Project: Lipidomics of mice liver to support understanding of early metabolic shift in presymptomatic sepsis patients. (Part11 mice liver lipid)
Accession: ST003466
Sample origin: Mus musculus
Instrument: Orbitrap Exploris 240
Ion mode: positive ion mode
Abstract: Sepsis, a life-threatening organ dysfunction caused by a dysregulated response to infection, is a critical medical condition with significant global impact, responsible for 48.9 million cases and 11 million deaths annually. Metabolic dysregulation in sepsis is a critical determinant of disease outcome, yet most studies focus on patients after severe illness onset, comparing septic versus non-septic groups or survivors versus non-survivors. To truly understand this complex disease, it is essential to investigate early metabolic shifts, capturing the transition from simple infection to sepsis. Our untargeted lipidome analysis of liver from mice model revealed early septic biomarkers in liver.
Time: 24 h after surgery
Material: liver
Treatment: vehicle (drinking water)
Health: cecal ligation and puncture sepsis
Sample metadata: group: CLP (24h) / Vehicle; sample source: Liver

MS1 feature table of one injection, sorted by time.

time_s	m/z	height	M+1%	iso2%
880	658.611	1.4e6	49	12
880	618.619	3.9e5	46	-
880	674.585	2.2e5	41	-
880	1057.277	2.2e5	102	53
880	1498.465	1.4e6	116	-
880	1470.428	9.3e5	135	-
880	1484.435	6.3e5	138	-
880	1464.331	4.4e5	106	97
880	1444.639	2.2e5	-	-
880	1469.423	2.0e5	-	-
880	1444.213	2.0e5	-	-
880	1442.168	1.5e5	125	-
880	1444.592	1.3e5	-	-
881	1483.429	3.2e5	-	-
881	1463.329	2.8e5	-	-
882	1416.278	1.7e5	123	-
884	1356.316	1.4e5	-	-
884	1145.348	1.2e6	93	69
884	1144.347	9.9e5	-	-
884	1358.312	1.6e5	-	-
885	1008.364	5.2e5	92	84
885	966.264	1.3e5	95	100
886	607.566	1.0e6	43	9
886	670.634	7.7e5	54	-
886	715.546	3.7e5	46	-
886	341.305	3.6e5	26	-
886	698.665	3.5e5	57	-
886	846.292	2.1e5	85	88
886	625.577	2.0e5	48	-
886	705.517	2.0e5	53	-
886	783.533	1.6e5	-	-
886	777.516	1.4e5	-	-
886	782.083	1.3e5	-	-
886	684.651	8.2e5	50	11
889	913.747	1.6e5	64	-
890	1210.292	2.3e5	50	-
890	908.791	1.8e5	66	-
890	1368.183	1.4e5	-	-
890	1319.456	1.1e6	106	75
890	1318.455	8.3e5	-	-
890	802.389	3.8e5	42	-
890	1304.422	3.8e5	104	77
890	1370.182	3.1e5	70	39
890	798.640	2.9e5	54	-
890	1303.419	2.3e5	-	-
890	1290.414	2.2e5	110	105
890	1369.182	1.9e5	-	-
890	1284.323	1.8e5	92	73
890	786.415	1.4e5	-	-
891	638.693	1.4e5	-	-
892	269.226	3.1e5	-	-
892	1458.231	3.0e5	143	-
892	683.595	1.4e5	-	-
892	1279.333	2.8e5	88	82
892	684.614	2.7e5	-	-
892	1278.333	2.0e5	-	-
892	657.582	1.7e5	-	-
893	980.278	6.8e5	96	96
893	738.617	4.5e5	61	23
894	723.734	9.9e5	53	14
894	632.634	8.0e5	53	14
894	688.601	4.2e5	47	-
894	709.719	2.0e5	48	-
894	689.569	1.8e5	-	-
895	964.338	2.4e5	69	67
896	760.645	2.2e5	53	-
896	732.617	8.7e5	47	15
896	1308.215	6.3e5	119	-
896	788.678	5.0e5	55	-
896	800.716	4.8e5	56	20
896	753.546	4.6e5	41	25
896	786.700	3.5e5	61	-
896	757.648	3.2e5	-	-
896	1420.169	1.8e5	65	-
897	1364.281	2.4e5	123	-
897	682.179	1.2e5	-	-
898	1146.327	1.4e5	93	84
898	816.602	3.8e5	-	-
898	794.619	1.7e5	-	-
898	832.574	1.4e5	-	-
899	1219.366	7.7e5	91	72
899	1218.366	5.4e5	-	-
899	1399.268	2.8e5	-	-
899	793.613	1.4e5	-	-
901	620.707	2.3e5	-	-
902	1398.267	1.9e5	-	-
902	789.574	1.3e5	-	-
903	1082.383	4.3e5	94	92
903	740.676	1.3e5	-	-
903	1403.265	1.3e5	-	-
904	1400.265	3.3e5	80	-
904	750.555	2.7e5	39	-
904	774.567	1.8e5	-	-
904	839.622	1.4e5	151	-
904	346.881	1.4e5	-	-
904	808.595	1.4e5	-	-
904	652.661	1.3e5	-	-
904	1392.473	7.1e5	105	-
904	853.681	6.4e5	-	-
904	882.733	2.8e5	-	-
904	883.736	2.7e5	-	-
904	745.548	2.0e5	-	-
904	572.437	2.0e5	-	-
904	1339.310	1.8e5	98	-
904	1378.443	1.8e5	113	107
904	805.492	1.8e5	-	-
904	759.896	1.7e5	80	-
904	796.584	1.6e5	-	-
904	926.686	1.6e5	-	-
904	702.537	1.5e5	-	-
904	743.211	1.5e5	-	-
904	700.427	1.3e5	-	-
904	499.314	1.3e5	-	-
905	826.670	6.9e5	48	-
905	203.086	4.6e5	-	-
905	220.935	3.1e5	-	-
905	1365.440	3.0e5	69	60
905	778.579	2.8e5	-	-
905	777.573	2.7e5	-	-
905	740.221	2.2e5	-	-
905	922.309	2.2e5	-	-
905	857.552	1.9e5	-	-
905	681.845	1.8e5	-	-
905	396.332	1.8e5	-	-
905	732.544	1.8e5	63	-
905	445.120	1.7e5	-	-
905	724.535	1.4e5	-	-
905	790.686	1.3e5	-	-
905	685.617	1.3e5	-	-
906	452.395	2.0e5	-	-
906	775.566	1.6e5	-	-
906	564.359	1.3e5	-	-
906	1249.250	2.6e5	-	-
906	1402.264	1.9e5	-	-
906	1251.248	1.6e5	-	-
906	787.704	1.4e5	-	-
906	920.311	1.3e5	-	-
907	875.652	3.1e5	-	-
907	926.759	2.8e5	61	-
907	1354.345	1.9e5	-	-
908	552.490	5.1e5	46	-
908	1250.249	1.9e5	-	-
909	1248.249	1.7e5	-	-
910	1440.991	6.3e5	89	41
910	1054.297	4.8e5	100	102
910	1445.946	2.3e5	82	42
911	754.550	1.5e5	-	-
912	1039.358	1.4e5	-	-
912	757.649	5.3e5	-	-
912	1493.939	3.7e5	85	43
912	1292.383	3.3e5	119	-
912	936.822	2.7e5	58	26
912	992.882	1.9e5	61	-
912	964.851	1.3e5	60	-
912	1038.356	1.2e5	-	-
913	1471.960	1.4e6	86	44
913	1449.980	8.3e5	81	45
913	675.591	3.3e5	40	-
913	670.635	2.1e5	38	-
913	941.779	1.8e5	65	-
913	599.503	1.7e5	-	-
913	691.563	1.5e5	-	-
913	1487.932	1.5e5	132	76
914	826.670	2.2e5	62	-
914	908.792	1.3e5	46	-
915	841.247	2.7e5	145	-
916	906.850	1.3e5	63	-
916	966.757	1.4e5	82	-
916	987.682	1.2e5	58	-
917	1466.493	4.6e5	137	-
917	1493.023	2.6e5	82	-
917	1453.458	2.5e5	79	61
917	708.629	2.0e5	50	-
918	1157.403	2.8e5	97	62
918	1156.402	2.3e5	-	-
918	657.523	1.6e5	-	-
919	712.645	2.7e5	46	-
919	768.708	1.3e5	54	-
920	717.600	1.7e5	47	-
922	994.330	1.3e5	96	90
922	963.684	2.9e5	75	34
922	998.817	1.5e5	66	-
923	942.754	3.9e5	74	-
923	947.711	3.0e5	60	23
923	875.652	1.7e5	59	-
924	1013.698	3.6e5	77	39
924	926.760	2.9e5	66	24
924	870.696	2.9e5	71	-
924	992.774	4.7e5	69	28
924	997.727	3.6e5	64	-
924	1443.006	1.9e5	89	53
924	765.094	1.4e5	-	-
924	1034.820	1.3e5	65	-
925	878.757	1.2e6	128	-
925	878.255	6.7e5	-	-
925	1366.404	1.8e5	127	-
926	1128.316	3.5e5	102	106
926	1473.976	5.2e5	86	41
926	1451.996	1.7e5	101	49
926	1495.950	1.3e5	79	42
